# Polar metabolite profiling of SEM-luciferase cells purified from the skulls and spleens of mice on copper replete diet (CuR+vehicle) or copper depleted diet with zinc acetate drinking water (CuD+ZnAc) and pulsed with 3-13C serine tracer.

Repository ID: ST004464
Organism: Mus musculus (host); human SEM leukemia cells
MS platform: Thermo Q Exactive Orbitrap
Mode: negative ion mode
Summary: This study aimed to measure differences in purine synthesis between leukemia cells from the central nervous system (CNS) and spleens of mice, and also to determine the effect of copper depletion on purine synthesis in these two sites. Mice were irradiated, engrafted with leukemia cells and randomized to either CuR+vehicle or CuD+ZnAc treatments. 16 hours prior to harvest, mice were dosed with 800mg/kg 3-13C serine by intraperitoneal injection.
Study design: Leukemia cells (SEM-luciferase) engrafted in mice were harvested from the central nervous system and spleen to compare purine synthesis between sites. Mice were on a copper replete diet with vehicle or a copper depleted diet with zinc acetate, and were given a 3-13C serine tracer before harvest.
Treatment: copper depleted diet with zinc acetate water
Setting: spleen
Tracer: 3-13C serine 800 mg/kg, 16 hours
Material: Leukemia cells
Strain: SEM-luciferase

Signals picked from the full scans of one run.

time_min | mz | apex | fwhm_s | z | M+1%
10.68 | 572.964 | 3.4e5 | 17 | - | -
10.68 | 311.971 | 2.6e5 | 13 | - | -
10.68 | 366.971 | 2.4e5 | 30 | - | -
10.68 | 144.002 | 2.4e5 | 13 | - | -
10.68 | 410.915 | 2.1e5 | 13 | - | -
10.70 | 152.989 | 1.9e6 | 12 | - | -
10.70 | 353.010 | 9.1e5 | 17 | - | -
10.70 | 153.031 | 3.5e5 | 38 | - | -
10.70 | 407.064 | 3.0e5 | 34 | - | -
10.70 | 154.003 | 2.6e5 | 6 | - | -
10.70 | 196.062 | 2.0e5 | 31 | - | -
10.70 | 286.979 | 2.0e5 | 16 | - | -
10.72 | 408.060 | 6.5e5 | 39 | - | -
10.72 | 665.217 | 3.3e5 | 32 | - | -
10.72 | 205.036 | 2.3e5 | 14 | - | -
10.72 | 281.249 | 2.1e5 | 63 | - | -
10.72 | 435.080 | 2.0e5 | 32 | - | -
10.72 | 116.072 | 1.8e5 | 15 | - | -
10.72 | 203.104 | 1.6e5 | 10 | - | -
10.74 | 391.034 | 3.6e6 | 30 | - | -
10.74 | 390.037 | 1.0e6 | 25 | - | -
10.74 | 194.947 | 2.2e5 | 13 | - | -
10.74 | 362.994 | 2.0e5 | 12 | - | -
10.74 | 383.018 | 1.7e5 | 14 | - | -
10.76 | 261.967 | 7.9e5 | 15 | - | -
10.76 | 154.004 | 4.7e5 | 12 | - | -
10.76 | 197.969 | 2.1e5 | 35 | - | -
10.76 | 171.007 | 2.1e5 | 51 | - | -
10.76 | 87.020 | 1.7e5 | 43 | - | -
10.78 | 299.042 | 3.3e5 | 20 | - | -
10.78 | 221.031 | 2.0e5 | 7 | - | -
10.78 | 116.960 | 1.6e5 | 15 | - | -
10.78 | 377.037 | 1.3e5 | 14 | - | -
10.80 | 259.023 | 2.1e6 | 15 | - | -
10.80 | 197.996 | 9.3e5 | 34 | - | -
10.80 | 85.005 | 5.9e5 | 13 | - | -
10.80 | 232.041 | 1.8e5 | 8 | - | -
10.80 | 130.999 | 1.5e5 | 17 | - | -
10.82 | 152.989 | 1.7e6 | 7 | - | -
10.82 | 451.075 | 6.8e5 | 21 | 1 | 25
10.82 | 197.972 | 2.5e5 | 14 | - | -
10.82 | 124.023 | 2.0e5 | 64 | - | -
10.82 | 298.157 | 1.8e5 | 16 | - | -
10.82 | 291.037 | 1.2e5 | 15 | - | -
10.84 | 153.991 | 6.6e5 | 15 | - | -
10.84 | 449.039 | 3.2e5 | 25 | - | -
10.84 | 465.090 | 2.6e5 | 44 | - | -
10.84 | 437.020 | 1.7e5 | 13 | - | -
10.84 | 240.052 | 1.6e5 | 27 | - | -
10.86 | 425.083 | 2.8e5 | 10 | - | -
10.86 | 539.070 | 2.6e5 | 25 | - | -
10.86 | 146.018 | 1.7e5 | 23 | - | -
10.86 | 215.057 | 1.4e5 | 8 | - | -
10.86 | 269.031 | 1.2e5 | 21 | - | -
10.88 | 101.025 | 3.3e6 | 36 | 1 | 5
10.88 | 341.074 | 2.6e6 | 16 | 1 | 14
10.88 | 99.009 | 2.2e6 | 149 | - | -
10.88 | 206.031 | 4.7e5 | 15 | - | -
10.88 | 357.048 | 4.3e5 | 16 | - | -
10.88 | 175.018 | 3.7e5 | 14 | - | -
10.88 | 309.507 | 3.1e5 | 14 | - | -
10.88 | 171.103 | 2.2e5 | 21 | - | -
10.88 | 241.218 | 1.6e5 | 10 | - | -
10.89 | 335.007 | 3.1e6 | 12 | 1 | 11
10.89 | 197.978 | 1.3e6 | 32 | - | -
10.89 | 334.011 | 8.6e5 | 13 | - | -
10.89 | 275.041 | 7.5e5 | 31 | 1 | 16
10.89 | 578.962 | 5.6e5 | 26 | - | -
10.89 | 327.181 | 2.5e5 | 43 | - | -
10.89 | 173.082 | 2.1e5 | 64 | - | -
10.89 | 244.060 | 2.1e5 | 21 | - | -
10.89 | 277.145 | 1.9e5 | 9 | - | -
10.89 | 185.046 | 1.6e5 | 36 | - | -
10.89 | 393.069 | 1.5e5 | 19 | - | -
10.89 | 331.032 | 1.3e5 | 23 | - | -
10.89 | 586.994 | 1.2e5 | 10 | - | -
10.91 | 245.031 | 1.7e6 | 16 | 1 | 11
10.91 | 295.031 | 7.8e5 | 14 | - | -
10.91 | 742.072 | 5.2e5 | 13 | - | -
10.91 | 275.089 | 4.5e5 | 13 | - | -
10.91 | 337.023 | 3.8e5 | 12 | - | -
10.91 | 396.972 | 3.4e5 | 12 | - | -
10.91 | 368.057 | 3.2e5 | 36 | - | -
10.91 | 517.998 | 3.0e5 | 23 | - | -
10.91 | 265.148 | 2.7e5 | 46 | - | -
10.91 | 291.017 | 2.5e5 | 16 | - | -
10.91 | 337.332 | 2.0e5 | 30 | - | -
10.91 | 429.089 | 2.0e5 | 8 | - | -
10.91 | 95.014 | 1.7e5 | 24 | - | -
10.93 | 303.017 | 1.4e6 | 14 | - | -
10.93 | 149.009 | 7.7e5 | 13 | - | -
10.93 | 319.012 | 7.6e5 | 14 | - | -
10.93 | 246.991 | 4.0e5 | 8 | - | -
10.93 | 505.065 | 2.8e5 | 29 | - | -
10.93 | 231.052 | 2.6e5 | 26 | - | -
10.93 | 263.022 | 2.3e5 | 13 | - | -
10.93 | 183.030 | 2.3e5 | 19 | - | -
10.93 | 293.016 | 2.1e5 | 9 | - | -
10.93 | 94.993 | 2.0e5 | 30 | - | -
10.93 | 177.020 | 1.6e5 | 12 | - | -
10.93 | 157.051 | 1.6e5 | 8 | - | -
10.93 | 144.997 | 1.6e5 | 14 | - | -
10.95 | 381.982 | 1.9e5 | 15 | - | -
10.97 | 153.991 | 6.6e5 | 27 | - | -
10.97 | 302.021 | 3.2e5 | 10 | - | -
10.97 | 201.004 | 2.7e5 | 17 | - | -
10.97 | 184.062 | 2.3e5 | 12 | - | -
10.97 | 318.016 | 2.2e5 | 10 | - | -
10.97 | 82.030 | 1.9e5 | 51 | - | -
10.97 | 168.031 | 1.8e5 | 8 | - | -
10.97 | 349.056 | 1.7e5 | 12 | - | -
10.99 | 303.084 | 7.2e5 | 13 | - | -
10.99 | 154.004 | 5.3e5 | 22 | - | -
10.99 | 235.046 | 4.2e5 | 21 | - | -
10.99 | 427.075 | 2.1e5 | 22 | - | -
10.99 | 362.994 | 1.6e5 | 36 | - | -
10.99 | 124.003 | 1.6e5 | 26 | - | -
11.01 | 265.057 | 5.1e5 | 16 | - | -
11.01 | 213.041 | 3.8e5 | 21 | - | -
11.01 | 313.021 | 3.5e5 | 14 | - | -
11.03 | 184.986 | 3.2e6 | 19 | - | -
11.03 | 343.032 | 6.4e5 | 19 | - | -
11.03 | 285.073 | 2.2e5 | 15 | - | -
11.03 | 238.977 | 1.6e5 | 16 | - | -
11.03 | 254.989 | 1.6e5 | 14 | - | -
11.05 | 541.086 | 4.8e5 | 32 | - | -
11.05 | 175.017 | 4.2e5 | 19 | - | -
11.05 | 385.064 | 3.0e5 | 22 | - | -
11.05 | 570.999 | 2.2e5 | 17 | - | -
11.05 | 224.057 | 1.9e5 | 60 | - | -
11.05 | 108.046 | 1.7e5 | 27 | - | -
11.05 | 297.244 | 1.7e5 | 14 | - | -
11.07 | 133.015 | 2.5e6 | 29 | 1 | 7
11.07 | 367.053 | 2.0e6 | 36 | - | -
11.07 | 285.026 | 1.0e6 | 16 | - | -
11.07 | 375.039 | 3.8e5 | 32 | - | -
11.07 | 189.504 | 2.9e5 | 16 | - | -
11.07 | 189.041 | 2.6e5 | 30 | - | -
11.07 | 249.062 | 2.4e5 | 15 | - | -
11.07 | 351.058 | 2.1e5 | 27 | - | -
11.07 | 113.036 | 2.0e5 | 36 | - | -
11.07 | 125.036 | 2.0e5 | 20 | - | -
11.07 | 112.004 | 1.9e5 | 57 | - | -
11.07 | 175.062 | 1.8e5 | 28 | - | -
11.07 | 139.023 | 1.6e5 | 13 | - | -
11.07 | 433.064 | 1.3e5 | 17 | - | -
11.07 | 94.030 | 1.3e5 | 14 | - | -
11.07 | 127.052 | 1.2e5 | 10 | - | -
11.07 | 299.881 | 1.2e5 | 7 | - | -
11.09 | 426.071 | 1.2e6 | 23 | - | -
11.09 | 365.037 | 6.9e5 | 16 | - | -
11.09 | 523.076 | 4.1e5 | 21 | - | -
11.09 | 441.992 | 3.0e5 | 14 | - | -
11.09 | 214.000 | 2.1e5 | 45 | - | -
11.09 | 558.114 | 2.0e5 | 14 | - | -
11.09 | 392.049 | 1.9e5 | 8 | - | -
11.09 | 108.022 | 1.4e5 | 12 | - | -
11.09 | 260.993 | 1.4e5 | 17 | - | -
11.09 | 365.995 | 1.2e5 | 8 | - | -
11.11 | 322.045 | 6.0e5 | 15 | - | -
11.11 | 423.981 | 3.0e5 | 10 | - | -
11.11 | 425.074 | 2.9e5 | 26 | - | -
11.11 | 295.068 | 2.3e5 | 42 | - | -
11.11 | 241.036 | 2.2e5 | 20 | - | -
11.11 | 206.968 | 2.1e5 | 14 | - | -
11.11 | 423.994 | 1.8e5 | 12 | - | -
11.11 | 201.077 | 1.8e5 | 14 | - | -
11.11 | 166.051 | 1.6e5 | 36 | - | -
11.11 | 317.052 | 1.5e5 | 12 | - | -
11.11 | 181.026 | 1.5e5 | 19 | - | -
11.11 | 217.072 | 1.3e5 | 12 | - | -
11.11 | 170.119 | 1.2e5 | 10 | - | -
11.13 | 122.991 | 1.4e6 | 158 | - | -
11.13 | 197.978 | 1.3e6 | 51 | - | -
11.13 | 380.017 | 8.1e5 | 16 | - | -
11.13 | 168.981 | 2.3e5 | 7 | - | -
11.13 | 158.010 | 2.1e5 | 16 | - | -
11.13 | 200.003 | 1.9e5 | 9 | - | -
11.13 | 168.031 | 1.8e5 | 20 | - | -
11.13 | 148.994 | 1.7e5 | 16 | - | -
11.13 | 232.010 | 1.7e5 | 33 | - | -
11.13 | 391.089 | 1.6e5 | 20 | - | -
11.13 | 347.027 | 1.6e5 | 5 | - | -
11.13 | 236.106 | 1.4e5 | 17 | - | -
11.15 | 335.044 | 2.7e5 | 22 | - | -
11.15 | 171.067 | 2.4e5 | 26 | - | -
11.15 | 237.026 | 1.5e5 | 8 | - | -
11.15 | 143.072 | 1.5e5 | 14 | - | -
11.15 | 404.016 | 1.4e5 | 10 | - | -
11.17 | 305.052 | 8.9e5 | 19 | - | -
11.17 | 205.036 | 5.2e5 | 12 | - | -
11.17 | 257.031 | 3.4e5 | 16 | - | -
11.17 | 337.042 | 2.6e5 | 26 | - | -
11.17 | 289.068 | 2.3e5 | 12 | - | -
11.17 | 380.050 | 2.1e5 | 26 | - | -
11.17 | 156.013 | 1.7e5 | 67 | - | -
11.17 | 269.132 | 1.6e5 | 26 | - | -
11.17 | 349.043 | 1.6e5 | 24 | - | -
11.17 | 139.976 | 1.3e5 | 13 | - | -
11.18 | 279.036 | 1.0e6 | 14 | - | -
11.18 | 175.018 | 3.4e5 | 22 | - | -
11.18 | 276.988 | 2.4e5 | 67 | - | -
11.18 | 154.051 | 2.2e5 | 35 | - | -
11.18 | 313.165 | 2.1e5 | 64 | - | -
11.18 | 171.103 | 1.7e5 | 16 | - | -
11.18 | 377.074 | 1.7e5 | 16 | - | -
11.18 | 200.998 | 1.6e5 | 45 | - | -
11.18 | 298.157 | 1.5e5 | 6 | - | -
11.20 | 153.992 | 6.0e5 | 24 | - | -
11.20 | 270.992 | 3.8e5 | 19 | - | -
11.20 | 197.912 | 3.1e5 | 61 | - | -
11.20 | 171.140 | 1.8e5 | 59 | - | -
11.20 | 195.030 | 1.8e5 | 42 | - | -
11.20 | 271.058 | 1.5e5 | 7 | - | -
11.20 | 365.085 | 1.5e5 | 9 | - | -
11.20 | 201.982 | 1.5e5 | 10 | - | -
11.20 | 490.611 | 1.4e5 | 9 | - | -
11.20 | 100.012 | 1.3e5 | 13 | - | -
11.22 | 409.100 | 1.3e6 | 26 | - | -
11.22 | 393.049 | 9.6e5 | 13 | 1 | 16
11.22 | 390.983 | 8.8e5 | 13 | - | -
11.22 | 193.036 | 5.6e5 | 17 | - | -
11.22 | 140.981 | 2.9e5 | 10 | - | -
11.22 | 154.006 | 2.2e5 | 14 | - | -
11.22 | 389.986 | 2.1e5 | 13 | - | -
11.22 | 425.095 | 1.6e5 | 19 | - | -
11.22 | 165.032 | 1.5e5 | 19 | - | -
11.22 | 194.046 | 1.5e5 | 17 | - | -
11.22 | 221.155 | 1.4e5 | 12 | - | -
11.24 | 312.009 | 1.1e6 | 15 | - | -
11.24 | 427.055 | 8.2e5 | 12 | - | -
11.24 | 100.988 | 5.5e5 | 15 | - | -
11.24 | 154.004 | 5.3e5 | 26 | - | -
11.24 | 392.054 | 2.9e5 | 17 | - | -
11.24 | 283.068 | 2.8e5 | 14 | - | -
11.24 | 236.024 | 2.6e5 | 15 | - | -
11.24 | 135.045 | 2.5e5 | 43 | - | -
11.24 | 485.060 | 2.2e5 | 7 | - | -
11.24 | 366.971 | 2.2e5 | 36 | - | -
11.24 | 101.061 | 1.7e5 | 48 | - | -
11.24 | 116.072 | 1.4e5 | 19 | - | -
11.24 | 171.988 | 1.2e5 | 13 | - | -
11.26 | 197.995 | 5.6e5 | 9 | - | -
11.26 | 426.058 | 2.3e5 | 9 | - | -
11.26 | 172.971 | 1.7e5 | 34 | - | -
11.26 | 130.088 | 1.7e5 | 12 | - | -
11.26 | 441.051 | 1.6e5 | 8 | - | -
11.26 | 130.015 | 1.1e5 | 10 | - | -
11.28 | 371.539 | 1.9e6 | 15 | 2 | 32
11.28 | 277.019 | 2.5e5 | 14 | - | -
11.28 | 235.027 | 2.5e5 | 30 | - | -
11.30 | 744.088 | 1.6e6 | 15 | 1 | 25
11.30 | 88.990 | 1.2e6 | 14 | - | -
11.30 | 304.997 | 7.5e5 | 12 | - | -
11.30 | 381.050 | 7.3e5 | 17 | - | -
11.30 | 88.992 | 6.1e5 | 9 | - | -
11.30 | 88.992 | 5.3e5 | 3 | - | -
11.30 | 365.018 | 4.8e5 | 10 | - | -
11.30 | 263.005 | 3.6e5 | 14 | - | -
11.30 | 410.104 | 2.6e5 | 46 | - | -
11.30 | 269.015 | 1.7e5 | 12 | - | -
11.30 | 329.052 | 1.6e5 | 9 | - | -
11.32 | 391.053 | 7.6e5 | 24 | - | -
11.32 | 263.022 | 4.3e5 | 12 | - | -
11.32 | 321.010 | 4.0e5 | 12 | - | -
11.32 | 146.018 | 1.8e5 | 35 | - | -
11.32 | 126.944 | 1.8e5 | 10 | - | -
11.32 | 304.000 | 1.7e5 | 9 | - | -
11.32 | 208.947 | 1.4e5 | 9 | - | -
11.32 | 160.026 | 1.3e5 | 16 | - | -
11.32 | 150.952 | 1.2e5 | 8 | - | -
11.32 | 175.088 | 1.1e5 | 8 | - | -
11.34 | 306.016 | 2.1e6 | 10 | - | -
11.34 | 200.966 | 1.3e6 | 12 | - | -
11.34 | 281.016 | 8.7e5 | 26 | - | -
11.34 | 245.012 | 3.9e5 | 17 | - | -
11.34 | 233.012 | 3.3e5 | 13 | - | -
11.34 | 203.984 | 2.3e5 | 8 | - | -
11.34 | 200.009 | 2.2e5 | 46 | - | -
11.34 | 192.962 | 2.0e5 | 13 | - | -
11.34 | 299.917 | 1.8e5 | 8 | - | -
11.34 | 402.927 | 1.8e5 | 6 | - | -
11.34 | 376.896 | 1.5e5 | 6 | - | -
11.34 | 149.955 | 1.4e5 | 13 | - | -
11.34 | 153.964 | 1.4e5 | 9 | - | -
11.34 | 185.083 | 1.3e5 | 10 | - | -
11.34 | 141.031 | 1.0e5 | 10 | - | -
11.36 | 148.955 | 3.4e6 | 10 | - | -
11.36 | 128.968 | 3.0e6 | 12 | 1 | 12
11.36 | 298.918 | 2.2e6 | 8 | - | -
11.36 | 273.007 | 2.2e6 | 16 | 1 | 10
11.36 | 289.002 | 1.5e6 | 16 | - | -
11.36 | 290.948 | 1.4e6 | 9 | 1 | 14
11.36 | 132.995 | 1.1e6 | 10 | - | -
11.36 | 204.980 | 9.4e5 | 9 | - | -
11.36 | 200.953 | 8.1e5 | 10 | - | -
11.36 | 186.965 | 6.3e5 | 13 | - | -
11.36 | 202.942 | 6.2e5 | 10 | - | -
11.36 | 221.939 | 6.2e5 | 9 | - | -
11.36 | 272.010 | 5.9e5 | 16 | - | -
11.36 | 291.017 | 4.9e5 | 12 | - | -
11.36 | 617.956 | 4.3e5 | 13 | - | -
11.36 | 261.006 | 2.7e5 | 17 | - | -
11.36 | 235.010 | 2.3e5 | 20 | - | -
11.36 | 254.982 | 2.3e5 | 21 | - | -
11.36 | 212.970 | 2.0e5 | 12 | - | -
11.36 | 372.542 | 1.8e5 | 13 | - | -
11.36 | 201.052 | 1.6e5 | 9 | - | -
11.36 | 301.021 | 1.4e5 | 16 | - | -
11.36 | 991.694 | 1.1e5 | 7 | - | -
11.36 | 400.950 | 1.1e5 | 7 | - | -
11.38 | 110.970 | 1.8e6 | 14 | - | -
11.38 | 510.958 | 3.1e5 | 14 | - | -
11.38 | 322.972 | 3.0e5 | 19 | - | -
11.38 | 312.944 | 2.3e5 | 9 | - | -
11.38 | 399.059 | 1.6e5 | 46 | - | -
11.38 | 114.985 | 1.6e5 | 12 | - | -
11.38 | 213.078 | 1.4e5 | 8 | - | -
11.38 | 341.197 | 1.2e5 | 14 | - | -
11.40 | 201.041 | 1.3e6 | 16 | 1 | 9
11.40 | 270.940 | 7.6e5 | 20 | - | -
11.40 | 293.534 | 4.3e5 | 14 | - | -
11.40 | 88.966 | 2.4e5 | 15 | - | -
11.40 | 269.943 | 2.3e5 | 15 | - | -
11.40 | 201.022 | 2.2e5 | 12 | - | -
11.40 | 382.966 | 2.1e5 | 62 | - | -
11.40 | 150.963 | 2.0e5 | 19 | - | -
11.40 | 826.245 | 1.8e5 | 9 | - | -
11.40 | 263.041 | 1.4e5 | 22 | - | -
11.42 | 209.976 | 9.9e5 | 15 | - | -
11.42 | 215.057 | 7.8e5 | 20 | - | -
11.42 | 287.954 | 7.4e5 | 15 | - | -
11.42 | 154.948 | 2.8e5 | 35 | - | -
11.42 | 211.972 | 2.8e5 | 14 | - | -
11.42 | 364.053 | 2.7e5 | 21 | - | -
11.42 | 266.024 | 2.3e5 | 20 | - | -
11.42 | 202.036 | 1.8e5 | 8 | - | -
11.42 | 290.005 | 1.8e5 | 14 | - | -
11.42 | 241.036 | 1.4e5 | 10 | - | -
11.44 | 288.950 | 2.5e6 | 17 | - | -
11.44 | 588.077 | 1.4e6 | 14 | 1 | 26
11.44 | 203.020 | 7.1e5 | 14 | - | -
11.44 | 335.063 | 4.5e5 | 43 | - | -
11.44 | 175.017 | 4.0e5 | 8 | - | -
11.44 | 288.005 | 3.8e5 | 17 | - | -
11.44 | 155.035 | 3.4e5 | 19 | - | -
11.44 | 289.950 | 3.2e5 | 15 | - | -
11.44 | 138.002 | 2.9e5 | 116 | - | -
11.44 | 366.928 | 2.5e5 | 17 | - | -
11.44 | 243.473 | 2.3e5 | 10 | - | -
11.44 | 471.100 | 1.7e5 | 7 | - | -
11.44 | 465.983 | 1.6e5 | 17 | - | -
11.44 | 233.067 | 1.4e5 | 7 | - | -
11.44 | 175.062 | 1.3e5 | 10 | - | -
11.44 | 123.015 | 1.1e5 | 10 | - | -
11.44 | 368.995 | 1.1e5 | 12 | - | -
11.46 | 138.971 | 4.6e5 | 5 | - | -
11.46 | 198.955 | 2.1e5 | 30 | - | -
11.46 | 208.938 | 2.1e5 | 20 | - | -
11.46 | 100.004 | 1.9e5 | 53 | - | -
11.46 | 189.041 | 1.9e5 | 29 | - | -
11.46 | 278.999 | 1.8e5 | 28 | - | -
11.48 | 265.021 | 2.3e6 | 24 | - | -
11.48 | 251.078 | 2.0e5 | 17 | - | -
11.48 | 539.071 | 1.9e5 | 16 | - | -
11.49 | 166.975 | 3.5e6 | 12 | 1 | 5
11.49 | 78.959 | 1.1e6 | 23 | - | -
11.49 | 562.949 | 4.5e5 | 10 | - | -
11.49 | 175.034 | 3.3e5 | 9 | - | -
11.49 | 617.155 | 3.1e5 | 9 | - | -
11.49 | 320.063 | 2.6e5 | 16 | - | -
11.49 | 143.035 | 1.9e5 | 38 | - | -
11.49 | 116.960 | 1.5e5 | 16 | - | -
11.49 | 377.014 | 1.3e5 | 5 | - | -
11.49 | 195.030 | 1.2e5 | 9 | - | -
11.49 | 297.244 | 1.1e5 | 15 | - | -
11.51 | 305.070 | 1.6e6 | 13 | 2 | 35
11.51 | 303.037 | 8.9e5 | 21 | - | -
11.51 | 98.967 | 5.0e5 | 5 | - | -
11.51 | 633.129 | 2.1e5 | 12 | - | -
11.51 | 359.003 | 2.1e5 | 10 | - | -
11.51 | 389.986 | 2.0e5 | 10 | - | -
11.51 | 709.116 | 1.8e5 | 10 | - | -
11.51 | 139.023 | 1.2e5 | 17 | - | -
11.53 | 204.999 | 6.8e5 | 16 | - | -
11.53 | 614.152 | 4.1e5 | 14 | - | -
11.53 | 273.026 | 2.8e5 | 21 | - | -
11.53 | 231.051 | 2.3e5 | 20 | - | -
11.53 | 304.061 | 2.2e5 | 9 | - | -
11.53 | 327.181 | 2.1e5 | 27 | - | -
11.53 | 521.060 | 1.9e5 | 19 | - | -
11.53 | 184.062 | 1.7e5 | 28 | - | -
11.53 | 180.031 | 1.7e5 | 57 | - | -
11.53 | 211.025 | 1.6e5 | 12 | - | -
11.55 | 138.971 | 2.0e6 | 9 | - | -
11.55 | 408.048 | 1.4e6 | 20 | - | -
11.55 | 410.048 | 7.6e5 | 16 | 1 | 34
11.55 | 272.042 | 5.7e5 | 12 | - | -
11.55 | 613.145 | 3.8e5 | 13 | - | -
11.55 | 762.099 | 3.0e5 | 14 | - | -
